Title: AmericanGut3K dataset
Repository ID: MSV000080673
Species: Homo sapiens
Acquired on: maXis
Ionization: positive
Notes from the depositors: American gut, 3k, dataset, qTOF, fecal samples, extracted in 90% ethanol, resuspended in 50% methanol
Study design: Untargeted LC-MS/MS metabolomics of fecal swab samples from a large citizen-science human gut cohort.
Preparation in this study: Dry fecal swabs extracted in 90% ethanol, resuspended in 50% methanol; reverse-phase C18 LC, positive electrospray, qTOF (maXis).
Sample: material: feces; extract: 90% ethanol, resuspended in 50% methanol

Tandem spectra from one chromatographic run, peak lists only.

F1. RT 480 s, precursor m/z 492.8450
<pre>
- (89.059 8)
- (95.084 5)
- (133.087 11)
- (177.113 5)
- (267.268 6)
- (311.295 100)
- (312.298 21)
- (484.833 4)
</pre>

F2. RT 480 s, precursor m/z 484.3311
<pre>
- (89.059 23)
- (133.087 12)
- (188.102 5)
- (267.269 6)
- (311.296 100)
- (312.298 27)
</pre>

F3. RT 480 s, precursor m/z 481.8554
<pre>
- (89.059 11)
- (133.085 9)
- (221.141 6)
- (311.294 100)
- (312.298 15)
- (463.394 12)
- (480.298 13)
</pre>

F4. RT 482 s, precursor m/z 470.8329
<pre>
- (89.061 17)
- (97.100 6)
- (109.099 5)
- (133.085 17)
- (143.950 6)
- (155.104 5)
- (165.169 5)
- (177.110 6)
- (188.096 4)
- (243.129 4)
- (265.165 7)
- (267.268 7)
- (309.190 4)
- (311.294 100)
- (312.297 19)
- (328.158 4)
- (349.267 5)
</pre>

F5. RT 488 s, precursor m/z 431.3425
<pre>
- (95.084 6)
- (98.981 9)
- (99.046 5)
- (113.134 7)
- (214.985 10)
- (295.264 5)
- (311.206 4)
- (311.254 6)
- (311.296 100)
- (312.298 11)
- (313.301 8)
- (429.286 4)
</pre>

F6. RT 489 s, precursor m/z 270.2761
<pre>
- (81.068 9)
- (85.091 10)
- (99.116 5)
- (185.026 5)
- (214.985 12)
- (270.279 100)
</pre>

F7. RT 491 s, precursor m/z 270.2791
<pre>
- (149.944 4)
- (210.162 6)
- (223.224 3)
- (270.281 100)
</pre>

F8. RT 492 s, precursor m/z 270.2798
<pre>
- (252.267 3)
- (270.280 100)
</pre>

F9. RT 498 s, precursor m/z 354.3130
<pre>
- (77.006 19)
- (95.016 10)
- (97.103 8)
- (107.053 10)
- (107.093 9)
- (135.087 13)
- (243.176 7)
- (310.299 8)
- (313.287 18)
- (331.300 100)
- (331.780 7)
- (332.316 7)
- (335.292 8)
- (338.322 8)
- (349.310 28)
- (352.310 7)
- (352.362 13)
- (354.315 37)
</pre>

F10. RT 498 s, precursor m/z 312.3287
<pre>
- (85.098 5)
- (95.013 5)
- (106.066 5)
- (140.069 6)
- (148.131 6)
- (161.095 4)
- (210.193 3)
- (251.168 4)
- (270.270 8)
- (279.226 6)
- (292.087 4)
- (295.134 4)
- (310.313 3)
- (312.324 100)
</pre>

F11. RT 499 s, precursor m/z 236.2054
<pre>
- (123.118 64)
- (196.203 100)
- (234.156 93)
</pre>

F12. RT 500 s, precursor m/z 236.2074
<pre>
- (118.082 29)
- (147.115 40)
- (150.132 100)
- (152.073 30)
- (174.136 39)
- (195.086 40)
- (207.197 32)
</pre>

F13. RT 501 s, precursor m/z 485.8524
<pre>
- (89.058 12)
- (117.090 7)
- (144.073 7)
- (177.113 10)
- (188.103 7)
- (210.115 9)
- (212.961 8)
- (221.144 8)
- (325.310 8)
- (340.710 6)
- (351.199 7)
- (386.292 7)
- (420.237 7)
- (437.238 7)
- (478.334 8)
- (483.288 6)
- (483.363 100)
- (483.446 6)
</pre>

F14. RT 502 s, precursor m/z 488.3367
<pre>
- (89.059 18)
- (184.111 10)
- (190.121 10)
- (199.127 15)
- (199.169 10)
- (210.118 8)
- (221.142 10)
- (253.298 10)
- (254.145 11)
- (273.184 8)
- (287.160 8)
- (351.204 19)
- (351.703 9)
- (411.357 9)
- (412.437 8)
- (439.845 10)
- (485.344 14)
- (488.335 100)
</pre>

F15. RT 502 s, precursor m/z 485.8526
<pre>
- (89.058 17)
- (123.122 11)
- (134.090 9)
- (166.093 11)
- (190.901 7)
- (227.196 22)
- (232.130 13)
- (235.239 8)
- (254.149 10)
- (304.672 11)
- (314.270 6)
- (351.195 12)
- (376.213 8)
- (377.103 10)
- (408.361 12)
- (467.349 8)
- (474.859 13)
- (483.366 100)
</pre>

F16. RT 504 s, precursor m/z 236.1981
<pre>
- (105.065 18)
- (147.121 13)
- (150.129 17)
- (163.145 6)
- (219.103 8)
- (221.173 9)
- (236.200 100)
</pre>

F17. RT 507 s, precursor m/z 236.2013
<pre>
- (105.070 18)
- (124.089 7)
- (133.100 11)
- (149.107 8)
- (150.121 6)
- (163.149 6)
- (166.122 9)
- (175.097 5)
- (234.180 6)
- (236.203 100)
</pre>

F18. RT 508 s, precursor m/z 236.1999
<pre>
- (105.069 9)
- (123.074 5)
- (133.102 30)
- (140.126 6)
- (147.113 4)
- (148.084 11)
- (150.129 7)
- (151.152 11)
- (176.144 9)
- (220.204 8)
- (236.203 100)
</pre>

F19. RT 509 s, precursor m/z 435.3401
<pre>
- (98.944 8)
- (98.983 100)
- (116.995 25)
- (176.192 10)
- (197.011 16)
- (198.994 7)
- (199.155 7)
- (213.008 21)
- (229.004 9)
- (231.019 11)
- (247.012 10)
- (261.149 7)
- (281.108 14)
- (338.848 8)
- (381.154 8)
- (390.821 10)
- (413.219 9)
- (433.291 20)
</pre>

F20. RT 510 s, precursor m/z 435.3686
<pre>
- (98.984 100)
- (116.993 29)
- (120.089 6)
- (153.095 6)
- (194.990 13)
- (197.017 16)
- (198.012 9)
- (199.966 7)
- (199.987 7)
- (213.008 23)
- (218.994 9)
- (228.237 14)
- (229.001 13)
- (231.021 6)
- (246.998 10)
- (309.167 8)
- (433.309 12)
- (433.354 7)
</pre>

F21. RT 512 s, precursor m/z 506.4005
<pre>
- (97.100 6)
- (147.911 5)
- (159.111 5)
- (163.146 6)
- (165.111 5)
- (179.144 7)
- (311.020 5)
- (311.183 6)
- (311.294 100)
- (312.300 17)
- (312.341 5)
- (313.314 6)
- (413.345 6)
- (463.303 6)
- (489.396 5)
- (503.304 10)
- (504.270 6)
- (506.393 8)
</pre>

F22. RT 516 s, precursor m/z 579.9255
<pre>
- (81.028 36)
- (87.044 56)
- (99.082 52)
- (115.107 29)
- (117.095 36)
- (173.155 69)
- (227.199 33)
- (231.198 47)
- (243.178 70)
- (258.173 30)
- (261.198 32)
- (272.195 39)
- (283.259 41)
- (311.295 100)
- (312.299 55)
- (571.413 49)
- (577.453 37)
- (579.919 31)
</pre>

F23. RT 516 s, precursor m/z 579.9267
<pre>
- (81.029 53)
- (101.102 18)
- (115.110 80)
- (173.154 100)
- (190.128 26)
- (212.166 19)
- (214.153 27)
- (231.193 53)
- (243.184 31)
- (269.721 23)
- (272.196 36)
- (311.295 69)
- (312.298 30)
- (359.271 18)
- (405.313 20)
- (562.934 20)
- (577.409 27)
- (579.926 20)
</pre>

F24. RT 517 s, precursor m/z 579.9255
<pre>
- (101.094 18)
- (115.111 69)
- (117.093 24)
- (173.155 100)
- (185.128 34)
- (200.121 19)
- (214.153 51)
- (231.199 52)
- (243.181 41)
- (301.719 32)
- (311.295 77)
- (312.301 45)
- (334.242 24)
- (398.764 19)
- (407.289 20)
- (480.466 20)
- (484.346 19)
- (571.920 47)
</pre>

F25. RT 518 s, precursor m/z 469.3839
<pre>
- (117.090 4)
- (119.001 5)
- (128.014 5)
- (174.035 5)
- (213.162 4)
- (240.147 3)
- (279.097 3)
- (284.334 4)
- (415.283 4)
- (424.334 3)
- (424.500 4)
- (434.407 4)
- (466.498 6)
- (467.222 8)
- (467.341 16)
- (467.501 3)
- (467.546 5)
- (469.390 100)
</pre>

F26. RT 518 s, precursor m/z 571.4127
<pre>
- (81.030 48)
- (115.075 13)
- (115.113 81)
- (117.089 73)
- (173.154 100)
- (175.132 29)
- (185.133 26)
- (214.159 41)
- (227.198 25)
- (227.210 28)
- (231.193 20)
- (233.175 26)
- (243.177 21)
- (315.716 14)
- (347.276 15)
- (569.369 20)
- (569.404 49)
- (571.413 65)
</pre>

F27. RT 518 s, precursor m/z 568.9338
<pre>
- (81.032 30)
- (101.096 29)
- (115.113 100)
- (117.089 29)
- (173.153 85)
- (175.123 17)
- (185.135 16)
- (214.152 20)
- (227.204 18)
- (231.200 25)
- (233.173 19)
- (269.723 25)
- (282.278 44)
- (289.245 19)
- (310.308 18)
- (311.217 16)
- (565.403 18)
- (565.561 16)
</pre>

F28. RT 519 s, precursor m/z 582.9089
<pre>
- (115.111 13)
- (117.095 8)
- (173.153 21)
- (174.160 7)
- (185.137 9)
- (215.155 5)
- (227.194 9)
- (229.148 5)
- (238.848 7)
- (272.711 6)
- (283.264 7)
- (311.291 5)
- (330.249 5)
- (563.368 7)
- (580.054 7)
- (580.427 14)
- (581.399 5)
- (582.904 100)
</pre>

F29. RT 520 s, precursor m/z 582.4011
<pre>
- (87.042 5)
- (89.058 5)
- (98.979 5)
- (115.076 5)
- (115.111 19)
- (173.155 10)
- (227.196 11)
- (231.193 6)
- (260.152 5)
- (301.220 5)
- (427.301 8)
- (541.151 5)
- (558.005 7)
- (579.403 5)
- (579.936 8)
- (580.070 5)
- (580.440 8)
- (582.407 100)
</pre>

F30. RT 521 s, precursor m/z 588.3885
<pre>
- (87.043 6)
- (173.156 9)
- (183.175 6)
- (199.165 7)
- (227.201 100)
- (228.203 21)
- (255.236 12)
- (309.278 7)
- (311.293 5)
- (312.717 5)
- (352.243 7)
- (558.020 17)
- (558.066 6)
- (585.434 7)
- (585.894 11)
- (586.047 10)
- (586.411 29)
- (588.388 65)
</pre>

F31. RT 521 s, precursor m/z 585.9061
<pre>
- (85.099 6)
- (87.042 5)
- (89.062 6)
- (133.088 7)
- (157.123 4)
- (183.174 10)
- (227.201 100)
- (228.207 21)
- (233.171 7)
- (249.255 4)
- (255.232 4)
- (309.300 4)
- (558.016 5)
- (582.408 15)
- (582.906 43)
- (583.428 10)
- (583.911 5)
- (585.907 9)
</pre>

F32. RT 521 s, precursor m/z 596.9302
<pre>
- (81.067 8)
- (89.061 8)
- (133.088 14)
- (177.114 6)
- (185.137 12)
- (195.806 7)
- (199.181 9)
- (227.171 11)
- (227.201 100)
- (228.207 15)
- (310.305 24)
- (311.296 12)
- (317.199 8)
- (339.328 9)
- (340.326 9)
- (594.383 7)
- (594.603 11)
- (595.387 11)
</pre>

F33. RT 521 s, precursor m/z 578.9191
<pre>
- (87.047 29)
- (117.088 38)
- (123.120 23)
- (173.151 73)
- (177.108 19)
- (185.137 23)
- (219.126 20)
- (226.162 24)
- (227.204 100)
- (231.189 26)
- (252.980 24)
- (311.299 49)
- (318.322 23)
- (339.311 20)
- (340.342 22)
- (427.800 20)
- (542.013 26)
- (571.415 21)
</pre>

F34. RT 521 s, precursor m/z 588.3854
<pre>
- (89.059 5)
- (227.200 94)
- (228.204 12)
- (255.228 4)
- (585.429 5)
- (585.908 19)
- (586.039 7)
- (586.406 21)
- (588.386 100)
</pre>

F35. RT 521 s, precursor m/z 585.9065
<pre>
- (183.172 7)
- (199.170 7)
- (227.201 100)
- (228.204 15)
- (255.229 7)
- (279.199 4)
- (582.406 17)
- (582.906 19)
- (583.407 15)
- (583.937 4)
- (585.908 34)
</pre>

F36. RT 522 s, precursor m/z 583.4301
<pre>
- (135.115 5)
- (199.168 5)
- (227.202 100)
- (228.205 21)
- (283.268 5)
- (323.212 6)
- (393.040 5)
- (581.433 4)
</pre>

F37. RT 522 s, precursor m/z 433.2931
<pre>
- (98.984 100)
- (180.982 7)
- (196.978 8)
- (197.010 25)
- (197.117 7)
- (198.011 12)
- (198.996 7)
- (200.003 10)
- (213.009 22)
- (214.989 19)
- (216.981 7)
- (219.001 7)
- (229.010 14)
- (237.054 7)
- (248.010 14)
- (267.092 11)
- (393.195 7)
- (433.294 49)
</pre>

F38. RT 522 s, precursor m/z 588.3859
<pre>
- (89.060 4)
- (117.091 3)
- (199.170 5)
- (221.143 3)
- (227.202 59)
- (228.207 9)
- (310.313 3)
- (323.712 2)
- (585.907 21)
- (586.409 16)
- (588.385 100)
</pre>

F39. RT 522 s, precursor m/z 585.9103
<pre>
- (183.177 7)
- (227.201 100)
- (228.206 20)
- (255.232 7)
- (582.408 4)
- (585.907 20)
</pre>

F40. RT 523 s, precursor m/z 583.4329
<pre>
- (95.083 5)
- (199.173 4)
- (227.201 100)
- (228.204 12)
- (229.207 5)
- (255.233 5)
- (301.198 4)
- (558.023 7)
</pre>

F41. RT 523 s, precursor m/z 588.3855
<pre>
- (175.131 4)
- (199.167 7)
- (227.202 70)
- (228.204 12)
- (310.312 4)
- (333.189 3)
- (558.014 4)
- (585.407 3)
- (585.909 23)
- (586.080 3)
- (586.410 14)
- (588.384 100)
</pre>

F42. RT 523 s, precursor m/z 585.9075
<pre>
- (183.175 6)
- (199.169 12)
- (227.201 100)
- (228.207 16)
- (582.895 5)
- (583.430 6)
- (585.913 32)
</pre>

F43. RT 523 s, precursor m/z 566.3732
<pre>
- (89.059 3)
- (177.113 4)
- (227.200 80)
- (228.199 13)
- (265.182 3)
- (282.280 16)
- (283.272 5)
- (299.301 9)
- (310.310 5)
- (563.337 3)
- (563.374 5)
- (563.900 8)
- (564.398 11)
- (566.376 100)
</pre>

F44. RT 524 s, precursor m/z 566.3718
<pre>
- (133.086 2)
- (199.167 3)
- (201.762 2)
- (202.102 2)
- (227.201 32)
- (228.203 5)
- (247.162 2)
- (255.235 4)
- (281.296 2)
- (282.285 5)
- (283.270 2)
- (299.306 2)
- (310.313 4)
- (311.325 3)
- (563.378 2)
- (563.897 7)
- (564.405 8)
- (566.373 100)
</pre>

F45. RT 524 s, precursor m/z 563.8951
<pre>
- (85.101 9)
- (101.062 6)
- (177.117 5)
- (183.180 8)
- (227.198 100)
- (228.204 20)
- (233.173 7)
- (255.231 13)
- (282.283 5)
- (283.281 6)
- (310.310 13)
- (311.313 6)
- (555.395 8)
- (560.866 6)
- (561.335 9)
- (561.406 5)
- (562.332 6)
- (563.892 41)
</pre>

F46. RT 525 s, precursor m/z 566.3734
<pre>
- (117.054 3)
- (175.135 2)
- (183.177 5)
- (199.168 3)
- (227.201 41)
- (228.205 6)
- (255.232 3)
- (282.281 3)
- (310.311 2)
- (311.291 2)
- (327.350 2)
- (555.378 3)
- (563.386 3)
- (563.896 14)
- (564.400 9)
- (566.374 100)
</pre>

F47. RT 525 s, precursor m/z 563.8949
<pre>
- (175.133 7)
- (183.173 6)
- (186.124 7)
- (227.201 100)
- (228.204 9)
- (233.183 8)
- (255.229 7)
- (265.252 5)
- (282.286 9)
- (283.278 6)
- (310.311 17)
- (488.880 6)
- (555.379 6)
- (556.887 6)
- (561.324 21)
- (561.425 6)
- (562.332 11)
- (563.895 15)
</pre>

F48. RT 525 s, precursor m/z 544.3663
<pre>
- (117.090 7)
- (165.091 11)
- (178.107 6)
- (227.177 11)
- (227.202 77)
- (228.206 21)
- (233.177 6)
- (233.224 6)
- (276.065 6)
- (290.782 6)
- (308.182 7)
- (311.296 7)
- (375.251 7)
- (396.142 6)
- (481.326 5)
- (541.398 10)
- (541.889 7)
- (544.361 100)
</pre>

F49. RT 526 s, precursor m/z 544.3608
<pre>
- (89.061 2)
- (97.105 3)
- (117.090 4)
- (161.114 2)
- (162.909 2)
- (179.131 2)
- (183.170 2)
- (184.179 2)
- (200.177 3)
- (221.129 4)
- (227.175 4)
- (227.202 36)
- (228.202 7)
- (255.231 2)
- (337.374 2)
- (457.281 2)
- (542.388 6)
- (544.361 100)
</pre>

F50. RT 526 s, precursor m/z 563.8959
<pre>
- (137.131 5)
- (175.108 8)
- (199.168 12)
- (200.172 9)
- (222.134 6)
- (227.201 100)
- (233.174 8)
- (255.225 6)
- (257.176 8)
- (282.281 39)
- (283.270 6)
- (299.307 9)
- (310.311 35)
- (561.298 10)
- (561.329 20)
- (561.359 13)
- (562.321 13)
- (563.896 24)
</pre>

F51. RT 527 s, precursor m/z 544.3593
<pre>
- (83.087 4)
- (136.050 4)
- (150.093 3)
- (157.120 3)
- (160.968 3)
- (164.097 4)
- (171.135 4)
- (210.127 4)
- (227.201 27)
- (228.203 4)
- (257.261 3)
- (267.175 3)
- (283.266 3)
- (359.272 3)
- (453.811 3)
- (542.398 3)
- (542.555 4)
- (544.357 100)
</pre>

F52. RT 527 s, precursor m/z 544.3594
<pre>
- (81.030 2)
- (87.043 2)
- (95.082 2)
- (125.097 2)
- (175.146 2)
- (200.175 5)
- (227.201 24)
- (228.208 7)
- (244.180 3)
- (255.228 2)
- (283.277 2)
- (495.020 2)
- (526.975 2)
- (541.885 7)
- (542.377 3)
- (542.441 2)
- (542.567 4)
- (544.362 100)
</pre>

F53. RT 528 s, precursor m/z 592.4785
<pre>
- (86.060 22)
- (101.094 17)
- (115.074 14)
- (115.110 23)
- (117.091 43)
- (171.136 31)
- (199.172 78)
- (200.178 10)
- (227.201 100)
- (228.207 13)
- (233.180 19)
- (255.233 24)
- (310.309 46)
- (311.308 12)
- (345.238 9)
- (589.448 9)
- (590.386 9)
- (592.482 54)
</pre>

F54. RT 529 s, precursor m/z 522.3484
<pre>
- (85.100 5)
- (90.054 5)
- (95.087 6)
- (99.077 7)
- (173.152 6)
- (181.124 8)
- (190.901 25)
- (204.045 6)
- (208.910 9)
- (227.201 26)
- (228.203 9)
- (235.164 6)
- (317.807 5)
- (355.170 6)
- (373.347 6)
- (495.841 5)
- (519.321 8)
- (522.344 100)
</pre>

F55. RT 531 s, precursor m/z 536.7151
<pre>
- (85.099 7)
- (117.091 28)
- (165.094 8)
- (169.191 9)
- (175.136 11)
- (184.891 8)
- (186.123 13)
- (197.014 8)
- (215.149 9)
- (217.106 8)
- (245.130 8)
- (264.271 11)
- (264.919 8)
- (282.281 100)
- (298.301 16)
- (299.308 28)
- (475.381 10)
- (534.354 14)
</pre>

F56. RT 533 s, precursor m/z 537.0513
<pre>
- (81.032 16)
- (115.076 21)
- (117.093 25)
- (131.088 11)
- (155.148 10)
- (175.133 20)
- (186.121 10)
- (244.163 11)
- (257.099 10)
- (281.299 19)
- (282.280 100)
- (283.233 11)
- (284.298 14)
- (299.312 22)
- (320.229 11)
- (345.847 10)
- (492.445 14)
- (535.317 11)
</pre>

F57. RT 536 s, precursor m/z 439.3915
<pre>
- (98.957 61)
- (107.087 68)
- (122.100 91)
- (145.103 64)
- (159.141 89)
- (186.221 77)
- (187.095 59)
- (188.150 55)
- (195.119 95)
- (203.127 68)
- (215.257 66)
- (219.217 100)
- (230.898 84)
- (231.205 64)
- (315.308 57)
- (396.742 73)
- (437.203 84)
- (437.329 61)
</pre>

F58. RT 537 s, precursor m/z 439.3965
<pre>
- (87.042 100)
- (89.051 37)
- (97.104 37)
- (98.984 74)
- (119.090 24)
- (121.103 45)
- (125.121 27)
- (137.131 31)
- (145.000 45)
- (161.060 25)
- (207.175 23)
- (228.218 31)
- (261.166 28)
- (306.322 27)
- (319.191 33)
- (379.198 32)
- (421.388 44)
- (437.234 51)
</pre>

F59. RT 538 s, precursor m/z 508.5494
<pre>
- (96.037 7)
- (109.063 7)
- (115.075 7)
- (133.091 6)
- (150.055 6)
- (177.048 6)
- (233.160 9)
- (262.175 9)
- (385.827 8)
- (405.473 10)
- (418.048 4)
- (421.230 6)
- (469.299 6)
- (491.506 5)
- (505.274 4)
- (505.328 16)
- (505.498 9)
- (508.542 100)
</pre>

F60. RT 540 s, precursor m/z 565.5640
<pre>
- (81.031 18)
- (117.091 32)
- (157.018 14)
- (157.107 11)
- (204.173 14)
- (281.291 11)
- (282.281 59)
- (283.285 20)
- (291.210 13)
- (299.317 13)
- (309.328 12)
- (310.310 70)
- (327.337 28)
- (562.326 17)
- (563.134 11)
- (563.320 17)
- (563.365 33)
- (565.561 100)
</pre>

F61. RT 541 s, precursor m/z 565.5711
<pre>
- (117.087 12)
- (175.132 8)
- (186.118 7)
- (215.147 15)
- (233.187 7)
- (267.184 9)
- (273.189 13)
- (281.295 8)
- (282.279 100)
- (283.284 12)
- (299.305 12)
- (309.331 24)
- (310.311 89)
- (311.315 17)
- (327.347 12)
- (380.289 8)
- (563.365 8)
- (565.565 78)
</pre>

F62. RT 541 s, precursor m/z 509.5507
<pre>
- (89.059 7)
- (113.132 8)
- (133.087 7)
- (139.862 5)
- (139.942 5)
- (157.121 6)
- (177.098 8)
- (181.952 6)
- (189.056 6)
- (227.199 6)
- (256.262 8)
- (283.265 5)
- (284.302 9)
- (286.297 5)
- (322.803 5)
- (490.531 6)
- (506.342 7)
- (509.549 100)
</pre>

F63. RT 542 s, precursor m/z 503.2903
<pre>
- (117.061 12)
- (165.090 8)
- (199.168 21)
- (256.267 6)
- (262.190 10)
- (335.189 9)
- (360.334 5)
- (386.924 10)
- (415.380 8)
- (462.506 10)
- (488.329 7)
- (489.399 9)
- (500.294 7)
- (501.338 6)
- (503.286 100)
</pre>

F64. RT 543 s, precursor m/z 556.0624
<pre>
- (117.090 100)
- (133.084 23)
- (173.118 13)
- (175.130 18)
- (176.136 16)
- (186.121 26)
- (215.146 37)
- (233.176 43)
- (244.169 10)
- (262.202 24)
- (273.184 14)
- (273.697 12)
- (291.216 19)
- (371.238 17)
- (429.289 11)
- (503.339 13)
- (553.398 12)
- (554.425 20)
</pre>

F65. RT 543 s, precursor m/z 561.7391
<pre>
- (117.090 32)
- (121.100 10)
- (186.123 22)
- (204.157 12)
- (213.174 11)
- (244.168 24)
- (279.232 18)
- (282.284 95)
- (283.283 14)
- (299.311 24)
- (308.241 13)
- (309.331 25)
- (310.313 100)
- (327.331 13)
- (558.421 17)
- (559.384 67)
- (559.453 12)
- (559.514 10)
</pre>

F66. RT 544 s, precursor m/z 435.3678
<pre>
- (98.984 100)
- (116.994 17)
- (267.177 12)
- (433.214 4)
</pre>

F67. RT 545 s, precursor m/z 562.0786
<pre>
- (115.077 5)
- (175.132 8)
- (233.177 6)
- (281.293 22)
- (282.280 80)
- (283.283 5)
- (299.314 11)
- (309.326 8)
- (310.311 100)
- (311.317 12)
- (327.338 10)
- (349.284 4)
- (486.297 4)
- (516.321 4)
- (559.386 27)
- (559.502 4)
</pre>

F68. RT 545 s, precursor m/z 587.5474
<pre>
- (83.086 4)
- (115.072 4)
- (117.092 4)
- (127.071 5)
- (153.090 5)
- (157.105 6)
- (225.156 4)
- (233.163 6)
- (266.980 5)
- (321.256 6)
- (419.250 4)
- (468.352 4)
- (558.006 10)
- (560.082 8)
- (585.069 5)
- (585.391 9)
- (586.031 9)
- (587.555 100)
</pre>

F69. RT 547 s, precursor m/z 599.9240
<pre>
- (87.043 35)
- (101.094 17)
- (103.075 25)
- (173.150 17)
- (177.112 19)
- (183.177 28)
- (227.200 78)
- (228.201 19)
- (229.210 17)
- (243.176 16)
- (255.235 100)
- (267.089 23)
- (298.248 22)
- (302.220 16)
- (397.379 18)
- (581.414 16)
- (597.454 61)
- (599.928 37)
</pre>

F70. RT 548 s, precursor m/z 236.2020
<pre>
- (99.079 5)
- (133.103 17)
- (147.120 6)
- (190.159 5)
- (218.203 5)
- (219.157 3)
- (219.180 9)
- (236.200 100)
</pre>

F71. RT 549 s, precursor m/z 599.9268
<pre>
- (87.043 15)
- (117.090 32)
- (133.084 9)
- (161.117 7)
- (183.156 7)
- (186.115 7)
- (200.120 12)
- (227.201 100)
- (229.003 8)
- (255.234 65)
- (256.234 10)
- (257.106 7)
- (299.074 8)
- (321.204 11)
- (558.008 8)
- (597.443 56)
- (597.517 11)
- (599.921 73)
</pre>

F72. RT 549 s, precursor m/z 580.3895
<pre>
- (87.040 5)
- (117.090 10)
- (124.124 7)
- (162.138 5)
- (165.141 5)
- (175.134 11)
- (203.122 6)
- (227.205 5)
- (244.164 5)
- (255.233 33)
- (279.292 5)
- (280.298 5)
- (295.232 6)
- (324.299 6)
- (341.321 6)
- (545.387 6)
- (577.908 7)
- (580.387 100)
</pre>

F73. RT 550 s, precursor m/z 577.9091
<pre>
- (87.045 21)
- (117.086 30)
- (179.143 23)
- (182.924 20)
- (188.229 19)
- (189.111 25)
- (215.142 38)
- (227.201 100)
- (233.176 41)
- (234.175 25)
- (255.233 72)
- (277.217 34)
- (295.224 45)
- (310.312 31)
- (323.723 23)
- (575.373 26)
- (575.416 41)
- (577.916 95)
</pre>

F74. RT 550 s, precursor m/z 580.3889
<pre>
- (81.030 7)
- (87.043 10)
- (117.090 12)
- (157.125 8)
- (175.136 6)
- (183.173 6)
- (215.143 9)
- (227.202 10)
- (255.154 7)
- (255.234 23)
- (295.225 5)
- (296.255 8)
- (299.734 5)
- (415.024 6)
- (571.945 5)
- (577.913 15)
- (578.417 21)
- (580.389 100)
</pre>
